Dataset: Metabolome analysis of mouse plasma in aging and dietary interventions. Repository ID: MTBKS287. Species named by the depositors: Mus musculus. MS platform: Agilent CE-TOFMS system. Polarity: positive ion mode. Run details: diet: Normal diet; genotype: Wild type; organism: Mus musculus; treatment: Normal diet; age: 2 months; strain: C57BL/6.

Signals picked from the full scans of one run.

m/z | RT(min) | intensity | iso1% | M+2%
241.029 | 17.20 | 9.7e3 | - | -
116.996 | 17.21 | 5.2e3 | - | -
87.080 | 17.24 | 2.6e3 | - | -
67.171 | 17.25 | 3.4e3 | - | -
162.995 | 17.26 | 4.9e3 | - | -
65.916 | 17.28 | 1.0e4 | - | -
137.046 | 17.28 | 9.2e3 | - | -
67.209 | 17.28 | 3.0e3 | - | -
66.973 | 17.29 | 3.4e3 | - | -
67.030 | 17.30 | 3.0e3 | - | -
66.992 | 17.31 | 3.1e3 | - | -
177.105 | 17.32 | 7.2e3 | 12 | -
66.182 | 17.35 | 1.3e4 | - | -
66.823 | 17.36 | 3.6e3 | - | -
66.024 | 17.38 | 8.9e3 | - | -
425.213 | 17.38 | 6.4e3 | - | -
67.162 | 17.38 | 3.5e3 | - | -
288.266 | 17.40 | 5.8e3 | - | -
66.615 | 17.40 | 4.5e3 | - | -
67.200 | 17.42 | 3.2e3 | - | -
311.254 | 17.44 | 4.7e3 | - | -
135.027 | 17.44 | 2.8e3 | - | -
64.019 | 17.45 | 3.2e3 | - | -
107.069 | 17.46 | 3.5e3 | - | -
288.273 | 17.47 | 6.0e3 | - | -
55.037 | 17.48 | 1.0e4 | - | -
376.235 | 17.48 | 6.0e3 | - | -
107.072 | 17.49 | 3.5e3 | - | -
67.313 | 17.49 | 2.8e3 | - | -
93.053 | 17.50 | 3.1e3 | - | -
135.023 | 17.50 | 2.7e3 | - | -
377.329 | 17.51 | 3.3e3 | - | -
66.230 | 17.52 | 9.2e3 | - | -
66.917 | 17.55 | 3.6e3 | - | -
64.016 | 17.55 | 2.9e3 | - | -
67.030 | 17.56 | 3.3e3 | - | -
106.087 | 17.57 | 2.7e3 | - | -
153.035 | 17.58 | 7.0e3 | - | -
162.995 | 17.60 | 3.6e3 | - | -
107.069 | 17.61 | 3.6e3 | - | -
66.343 | 17.62 | 6.6e3 | - | -
140.071 | 17.67 | 7.5e3 | - | -
257.147 | 17.68 | 1.0e4 | 12 | -
274.163 | 17.68 | 6.5e3 | - | -
97.171 | 17.70 | 4.1e3 | - | -
147.042 | 17.71 | 3.2e3 | - | -
66.465 | 17.72 | 5.6e3 | - | -
66.507 | 17.79 | 5.3e3 | - | -
116.996 | 17.79 | 5.2e3 | - | -
64.018 | 17.80 | 3.5e3 | - | -
66.983 | 17.80 | 3.3e3 | - | -
55.037 | 17.81 | 1.0e4 | - | -
66.653 | 17.81 | 4.6e3 | - | -
175.108 | 17.82 | 4.1e3 | 16 | -
66.160 | 17.85 | 1.3e4 | - | -
135.027 | 17.85 | 2.9e3 | - | -
66.230 | 17.87 | 8.2e3 | - | -
68.067 | 17.87 | 2.7e3 | - | -
288.264 | 17.89 | 6.4e3 | - | -
66.870 | 17.89 | 3.5e3 | - | -
67.200 | 17.90 | 3.1e3 | - | -
311.254 | 17.92 | 5.1e3 | - | -
65.864 | 17.94 | 1.1e4 | - | -
162.995 | 17.94 | 4.2e3 | - | -
83.149 | 17.94 | 2.6e3 | - | -
68.024 | 17.97 | 4.2e3 | - | -
66.182 | 17.98 | 1.2e4 | - | -
297.245 | 17.98 | 2.6e3 | - | -
65.818 | 18.02 | 1.2e4 | - | -
68.020 | 18.05 | 4.3e3 | - | -
107.073 | 18.06 | 3.6e3 | - | -
66.029 | 18.08 | 9.0e3 | - | -
134.045 | 18.09 | 8.4e3 | - | -
153.031 | 18.10 | 6.5e3 | - | -
144.104 | 18.11 | 1.2e4 | - | -
93.053 | 18.12 | 3.3e3 | - | -
182.038 | 18.12 | 3.1e3 | - | -
67.138 | 18.16 | 4.2e3 | - | -
66.371 | 18.17 | 6.4e3 | - | -
65.921 | 18.18 | 9.9e3 | - | -
107.069 | 18.18 | 4.2e3 | - | -
67.025 | 18.20 | 3.3e3 | - | -
297.239 | 18.20 | 2.9e3 | - | -
66.183 | 18.24 | 1.3e4 | - | -
162.995 | 18.24 | 4.7e3 | - | -
84.962 | 18.24 | 3.4e3 | - | -
135.027 | 18.24 | 3.3e3 | - | -
83.149 | 18.24 | 2.9e3 | - | -
97.171 | 18.25 | 5.9e3 | - | -
68.998 | 18.25 | 5.7e3 | - | -
162.990 | 18.25 | 5.2e3 | - | -
153.031 | 18.26 | 6.7e3 | - | -
164.984 | 18.26 | 2.5e3 | - | -
66.019 | 18.27 | 8.9e3 | - | -
427.099 | 18.27 | 6.1e3 | - | -
427.092 | 18.28 | 5.6e3 | - | -
93.049 | 18.28 | 3.5e3 | - | -
66.206 | 18.32 | 9.9e3 | - | -
425.219 | 18.32 | 7.4e3 | - | -
66.371 | 18.32 | 6.3e3 | - | -
66.700 | 18.32 | 4.2e3 | - | -
64.018 | 18.34 | 3.4e3 | - | -
267.228 | 18.36 | 2.6e3 | - | -
153.035 | 18.38 | 6.3e3 | - | -
66.253 | 18.39 | 7.8e3 | - | -
68.022 | 18.39 | 3.8e3 | - | -
297.239 | 18.39 | 2.7e3 | - | -
107.069 | 18.42 | 3.7e3 | - | -
385.291 | 18.42 | 2.6e3 | - | -
97.202 | 18.44 | 2.6e3 | - | -
64.980 | 18.45 | 2.6e3 | - | -
66.615 | 18.46 | 4.5e3 | - | -
68.019 | 18.50 | 3.6e3 | - | -
166.058 | 18.50 | 3.1e3 | - | -
65.902 | 18.52 | 1.1e4 | - | -
153.030 | 18.52 | 6.7e3 | - | -
162.995 | 18.52 | 4.1e3 | - | -
83.149 | 18.52 | 2.7e3 | - | -
297.239 | 18.52 | 2.7e3 | - | -
67.271 | 18.52 | 2.6e3 | - | -
67.162 | 18.55 | 3.6e3 | - | -
67.181 | 18.56 | 3.2e3 | - | -
147.046 | 18.57 | 2.8e3 | - | -
66.033 | 18.58 | 8.7e3 | - | -
487.366 | 18.58 | 3.0e3 | - | -
66.446 | 18.62 | 5.4e3 | - | -
66.512 | 18.62 | 5.4e3 | - | -
311.254 | 18.62 | 5.1e3 | - | -
64.019 | 18.62 | 3.3e3 | - | -
68.022 | 18.66 | 3.9e3 | - | -
67.314 | 18.66 | 2.8e3 | - | -
65.972 | 18.67 | 9.2e3 | - | -
297.245 | 18.67 | 2.8e3 | - | -
153.035 | 18.68 | 6.5e3 | - | -
65.902 | 18.69 | 1.1e4 | - | -
87.080 | 18.69 | 2.8e3 | - | -
67.223 | 18.70 | 3.1e3 | - | -
183.210 | 18.71 | 2.9e3 | - | -
66.681 | 18.75 | 4.2e3 | - | -
64.980 | 18.75 | 3.0e3 | - | -
66.024 | 18.76 | 8.9e3 | - | -
204.032 | 18.79 | 3.9e3 | - | -
83.149 | 18.79 | 2.6e3 | - | -
162.990 | 18.84 | 4.6e3 | - | -
93.052 | 18.84 | 3.6e3 | - | -
116.991 | 18.85 | 5.7e3 | - | -
66.855 | 18.85 | 3.5e3 | - | -
66.987 | 18.86 | 3.5e3 | - | -
153.031 | 18.87 | 6.8e3 | - | -
87.077 | 18.87 | 2.7e3 | - | -
385.291 | 18.89 | 2.7e3 | - | -
66.206 | 18.91 | 8.9e3 | - | -
205.080 | 18.91 | 3.2e3 | - | -
421.354 | 18.91 | 2.8e3 | - | -
132.066 | 18.94 | 8.5e3 | - | -
162.995 | 18.94 | 5.0e3 | - | -
67.025 | 18.95 | 3.2e3 | - | -
64.980 | 18.95 | 2.6e3 | - | -
75.081 | 18.97 | 6.4e3 | - | -
297.245 | 18.97 | 2.7e3 | - | -
487.358 | 18.98 | 3.3e3 | - | -
87.082 | 18.98 | 2.7e3 | - | -
153.035 | 18.99 | 6.8e3 | - | -
297.239 | 19.06 | 2.8e3 | - | -
84.076 | 19.06 | 2.6e3 | - | -
66.028 | 19.07 | 9.1e3 | - | -
66.296 | 19.08 | 7.0e3 | - | -
162.990 | 19.08 | 4.0e3 | - | -
107.072 | 19.08 | 3.8e3 | - | -
66.160 | 19.10 | 1.3e4 | - | -
67.314 | 19.10 | 2.6e3 | - | -
67.002 | 19.11 | 3.3e3 | - | -
64.979 | 19.15 | 2.6e3 | - | -
307.086 | 19.17 | 7.0e3 | 20 | -
153.035 | 19.18 | 6.1e3 | - | -
425.219 | 19.19 | 7.0e3 | - | -
135.023 | 19.19 | 3.1e3 | - | -
68.998 | 19.22 | 5.8e3 | - | -
67.351 | 19.25 | 2.8e3 | - | -
162.991 | 19.27 | 4.8e3 | - | -
153.031 | 19.28 | 7.1e3 | - | -
66.672 | 19.28 | 4.4e3 | - | -
93.051 | 19.28 | 3.5e3 | - | -
83.149 | 19.28 | 2.7e3 | - | -
64.018 | 19.29 | 3.4e3 | - | -
65.991 | 19.30 | 9.2e3 | - | -
66.851 | 19.30 | 3.6e3 | - | -
297.245 | 19.31 | 2.6e3 | - | -
66.610 | 19.34 | 4.6e3 | - | -
67.219 | 19.34 | 3.0e3 | - | -
67.200 | 19.34 | 3.0e3 | - | -
165.014 | 19.34 | 2.7e3 | - | -
219.060 | 19.35 | 4.6e3 | - | -
116.996 | 19.36 | 5.7e3 | - | -
66.521 | 19.36 | 5.3e3 | - | -
425.213 | 19.40 | 6.3e3 | - | -
135.027 | 19.44 | 3.2e3 | - | -
267.228 | 19.45 | 2.7e3 | - | -
162.995 | 19.46 | 4.1e3 | - | -
68.017 | 19.47 | 4.0e3 | - | -
66.634 | 19.48 | 4.4e3 | - | -
66.860 | 19.48 | 3.6e3 | - | -
67.162 | 19.48 | 3.4e3 | - | -
66.277 | 19.49 | 7.3e3 | - | -
153.035 | 19.55 | 6.9e3 | - | -
162.990 | 19.55 | 5.2e3 | - | -
311.260 | 19.56 | 4.5e3 | - | -
66.343 | 19.57 | 6.7e3 | - | -
66.253 | 19.58 | 7.9e3 | - | -
297.245 | 19.58 | 2.6e3 | - | -
66.296 | 19.61 | 6.9e3 | - | -
65.991 | 19.62 | 9.2e3 | - | -
135.023 | 19.62 | 3.1e3 | - | -
65.818 | 19.64 | 1.3e4 | - | -
64.979 | 19.64 | 2.7e3 | - | -
116.996 | 19.65 | 4.8e3 | - | -
66.479 | 19.66 | 5.4e3 | - | -
66.446 | 19.68 | 5.6e3 | - | -
68.022 | 19.68 | 4.2e3 | - | -
457.345 | 19.70 | 2.9e3 | - | -
297.239 | 19.70 | 2.7e3 | - | -
66.841 | 19.71 | 3.6e3 | - | -
135.027 | 19.72 | 3.2e3 | - | -
64.016 | 19.72 | 3.0e3 | - | -
67.025 | 19.74 | 3.1e3 | - | -
87.079 | 19.74 | 2.6e3 | - | -
147.046 | 19.74 | 2.6e3 | - | -
107.073 | 19.75 | 3.6e3 | - | -
135.023 | 19.75 | 3.3e3 | - | -
64.019 | 19.75 | 2.8e3 | - | -
147.041 | 19.78 | 2.9e3 | - | -
66.841 | 19.79 | 3.6e3 | - | -
457.353 | 19.80 | 3.0e3 | - | -
162.991 | 19.81 | 4.8e3 | - | -
68.021 | 19.82 | 3.9e3 | - | -
67.323 | 19.82 | 2.6e3 | - | -
67.219 | 19.84 | 2.9e3 | - | -
107.069 | 19.85 | 3.8e3 | - | -
67.238 | 19.86 | 2.9e3 | - | -
66.160 | 19.91 | 1.3e4 | - | -
97.171 | 19.91 | 8.2e3 | - | -
83.149 | 19.91 | 2.9e3 | - | -
106.087 | 19.92 | 2.8e3 | - | -
297.245 | 19.94 | 2.8e3 | - | -
153.031 | 19.95 | 6.8e3 | - | -
68.020 | 19.98 | 4.4e3 | - | -
66.230 | 19.99 | 8.4e3 | - | -
297.239 | 19.99 | 2.7e3 | - | -
162.995 | 20.00 | 4.0e3 | - | -
64.984 | 20.00 | 2.9e3 | - | -
66.794 | 20.01 | 3.6e3 | - | -
65.939 | 20.02 | 9.7e3 | - | -
153.035 | 20.02 | 6.5e3 | - | -
55.037 | 20.07 | 1.1e4 | - | -
67.172 | 20.07 | 3.7e3 | - | -
66.983 | 20.07 | 3.2e3 | - | -
116.996 | 20.11 | 5.2e3 | - | -
107.072 | 20.11 | 3.5e3 | - | -
425.219 | 20.12 | 7.1e3 | - | -
67.417 | 20.12 | 2.6e3 | - | -
135.027 | 20.14 | 3.0e3 | - | -
297.245 | 20.15 | 2.6e3 | - | -
147.046 | 20.16 | 2.8e3 | - | -
153.031 | 20.20 | 7.6e3 | - | -
66.371 | 20.20 | 6.3e3 | - | -
162.990 | 20.20 | 5.0e3 | - | -
135.023 | 20.20 | 3.4e3 | - | -
55.037 | 20.24 | 1.0e4 | - | -
66.587 | 20.25 | 4.8e3 | - | -
425.213 | 20.26 | 6.6e3 | - | -
107.069 | 20.26 | 4.4e3 | - | -
67.021 | 20.26 | 3.2e3 | - | -
64.019 | 20.26 | 3.2e3 | - | -
66.756 | 20.28 | 4.0e3 | - | -
116.996 | 20.30 | 4.8e3 | - | -
65.818 | 20.32 | 1.2e4 | - | -
66.709 | 20.34 | 4.3e3 | - | -
87.080 | 20.35 | 2.8e3 | - | -
297.239 | 20.35 | 2.6e3 | - | -
69.000 | 20.36 | 4.9e3 | - | -
153.035 | 20.37 | 6.5e3 | - | -
67.181 | 20.38 | 3.7e3 | - | -
93.049 | 20.42 | 3.2e3 | - | -
297.245 | 20.44 | 2.7e3 | - | -
67.190 | 20.45 | 3.2e3 | - | -
83.149 | 20.45 | 2.7e3 | - | -
425.213 | 20.46 | 6.6e3 | - | -
162.991 | 20.48 | 5.4e3 | - | -
135.027 | 20.49 | 3.4e3 | - | -
116.996 | 20.52 | 5.2e3 | - | -
276.121 | 20.52 | 4.6e3 | - | -
162.995 | 20.52 | 3.6e3 | - | -
147.046 | 20.52 | 2.9e3 | - | -
164.984 | 20.52 | 2.8e3 | - | -
135.023 | 20.54 | 3.9e3 | - | -
203.078 | 20.54 | 2.8e3 | - | -
165.063 | 20.55 | 6.0e3 | - | -
311.254 | 20.55 | 4.9e3 | - | -
165.014 | 20.55 | 2.9e3 | - | -
153.031 | 20.56 | 7.1e3 | - | -
107.072 | 20.56 | 3.9e3 | - | -
67.342 | 20.56 | 2.7e3 | - | -
377.323 | 20.57 | 3.1e3 | - | -
64.980 | 20.58 | 2.8e3 | - | -
297.245 | 20.58 | 2.6e3 | - | -
93.052 | 20.59 | 3.3e3 | - | -
66.813 | 20.60 | 3.8e3 | - | -
116.991 | 20.61 | 4.9e3 | - | -
297.239 | 20.61 | 2.7e3 | - | -
182.033 | 20.64 | 3.1e3 | - | -
66.474 | 20.65 | 5.6e3 | - | -
66.992 | 20.65 | 3.3e3 | - | -
68.024 | 20.67 | 4.2e3 | - | -
385.291 | 20.67 | 2.7e3 | - | -
69.056 | 20.68 | 7.5e3 | - | -
66.841 | 20.68 | 3.7e3 | - | -
67.021 | 20.68 | 3.4e3 | - | -
147.046 | 20.69 | 2.9e3 | - | -
66.879 | 20.70 | 3.7e3 | - | -
66.954 | 20.70 | 3.4e3 | - | -
55.037 | 20.71 | 1.1e4 | - | -
97.216 | 20.74 | 2.7e3 | - | -
66.024 | 20.75 | 8.9e3 | - | -
116.996 | 20.76 | 5.9e3 | - | -
67.304 | 20.76 | 3.0e3 | - | -
66.182 | 20.77 | 1.3e4 | - | -
66.912 | 20.79 | 3.5e3 | - | -
162.995 | 20.80 | 3.5e3 | - | -
425.219 | 20.82 | 7.2e3 | - | -
83.149 | 20.82 | 2.7e3 | - | -
66.019 | 20.86 | 8.7e3 | - | -
68.019 | 20.86 | 4.2e3 | - | -
182.033 | 20.86 | 3.3e3 | - | -
66.794 | 20.87 | 3.9e3 | - | -
65.991 | 20.88 | 9.4e3 | - | -
66.662 | 20.88 | 4.6e3 | - | -
67.271 | 20.90 | 2.9e3 | - | -
64.018 | 20.94 | 3.4e3 | - | -
65.818 | 20.95 | 1.2e4 | - | -
55.037 | 20.95 | 1.1e4 | - | -
66.230 | 20.95 | 8.8e3 | - | -
97.211 | 20.95 | 2.7e3 | - | -
65.827 | 20.96 | 1.2e4 | - | -
66.024 | 20.97 | 8.7e3 | - | -
425.213 | 21.00 | 7.0e3 | - | -
87.080 | 21.01 | 2.7e3 | - | -
182.038 | 21.02 | 3.3e3 | - | -
65.958 | 21.04 | 9.8e3 | - | -
93.049 | 21.04 | 3.5e3 | - | -
67.025 | 21.04 | 3.2e3 | - | -
67.218 | 21.04 | 3.1e3 | - | -
83.149 | 21.04 | 2.7e3 | - | -
93.053 | 21.05 | 3.1e3 | - | -
425.219 | 21.06 | 6.8e3 | - | -
147.046 | 21.07 | 2.8e3 | - | -
162.990 | 21.10 | 4.9e3 | - | -
66.028 | 21.15 | 8.9e3 | - | -
153.030 | 21.16 | 6.7e3 | - | -
162.995 | 21.16 | 4.3e3 | - | -
297.238 | 21.17 | 2.7e3 | 29 | -
66.258 | 21.18 | 7.8e3 | - | -
68.020 | 21.18 | 4.2e3 | - | -
66.978 | 21.18 | 3.2e3 | - | -
385.290 | 21.18 | 2.7e3 | - | -
66.907 | 21.19 | 3.3e3 | - | -
182.032 | 21.19 | 3.3e3 | - | -
66.408 | 21.20 | 6.1e3 | - | -
297.245 | 21.20 | 2.7e3 | - | -
67.026 | 21.21 | 3.4e3 | - | -
66.305 | 21.24 | 7.5e3 | - | -
66.884 | 21.24 | 3.5e3 | - | -
66.841 | 21.25 | 3.8e3 | - | -
83.149 | 21.27 | 2.5e3 | - | -
66.343 | 21.28 | 6.4e3 | - | -
153.035 | 21.29 | 6.5e3 | - | -
66.160 | 21.32 | 1.3e4 | - | -
107.069 | 21.34 | 3.7e3 | - | -
93.051 | 21.36 | 3.1e3 | - | -
107.072 | 21.37 | 3.7e3 | - | -
66.954 | 21.41 | 3.4e3 | - | -
135.023 | 21.42 | 3.3e3 | - | -
162.995 | 21.45 | 3.8e3 | - | -
66.785 | 21.47 | 3.9e3 | - | -
66.211 | 21.48 | 9.7e3 | - | -
182.033 | 21.48 | 3.6e3 | - | -
182.038 | 21.49 | 2.9e3 | - | -
135.027 | 21.51 | 3.1e3 | - | -
67.299 | 21.52 | 2.9e3 | - | -
87.084 | 21.52 | 2.6e3 | - | -
162.995 | 21.54 | 4.3e3 | - | -
67.025 | 21.54 | 3.3e3 | - | -
83.149 | 21.54 | 2.7e3 | - | -
66.889 | 21.55 | 3.6e3 | - | -
64.975 | 21.56 | 2.9e3 | - | -
68.072 | 21.57 | 2.8e3 | - | -
66.333 | 21.58 | 6.9e3 | - | -
107.069 | 21.59 | 4.3e3 | - | -
66.756 | 21.61 | 4.1e3 | - | -
66.983 | 21.61 | 3.2e3 | - | -
65.790 | 21.62 | 1.3e4 | - | -
